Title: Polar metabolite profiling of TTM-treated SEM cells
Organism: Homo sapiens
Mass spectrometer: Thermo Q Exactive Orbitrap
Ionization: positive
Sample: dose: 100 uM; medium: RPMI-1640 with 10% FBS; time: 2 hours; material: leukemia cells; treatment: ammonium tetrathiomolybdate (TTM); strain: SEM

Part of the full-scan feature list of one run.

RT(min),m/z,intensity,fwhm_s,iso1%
5.18,91.107,1.4e5,15,-
5.18,190.050,1.2e5,20,-
5.20,216.059,2.1e5,21,-
5.20,185.056,1.9e5,44,-
5.20,240.143,1.8e5,32,-
5.20,89.108,1.8e5,18,-
5.20,284.125,1.7e5,32,-
5.22,185.073,1.6e5,10,-
5.22,265.082,1.5e5,16,-
5.22,295.093,1.3e5,23,-
5.24,283.093,2.1e5,41,-
5.24,561.051,1.9e5,24,-
5.24,155.046,1.7e5,35,-
5.24,356.098,1.7e5,53,-
5.24,263.051,1.4e5,12,-
5.24,281.077,1.4e5,15,-
5.26,451.938,3.5e5,22,-
5.26,221.056,3.2e5,31,-
5.26,142.070,2.9e5,21,-
5.26,140.071,2.9e5,35,-
5.26,256.176,2.0e5,68,-
5.26,383.219,1.7e5,61,-
5.26,365.208,1.5e5,9,-
5.26,126.075,1.5e5,11,-
5.26,288.120,1.5e5,7,-
5.28,159.071,1.8e5,14,-
5.28,236.077,1.8e5,29,-
5.28,188.075,1.7e5,38,-
5.28,133.072,1.5e5,14,-
5.30,169.061,5.2e5,33,-
5.30,318.119,4.0e5,38,-
5.30,147.077,2.6e5,35,-
5.30,76.076,2.4e5,15,-
5.30,532.017,2.2e5,17,-
5.30,394.354,1.8e5,54,-
5.30,247.101,1.8e5,66,-
5.30,144.175,1.8e5,49,-
5.30,468.905,1.7e5,14,-
5.30,302.135,1.5e5,35,-
5.30,155.107,1.4e5,36,-
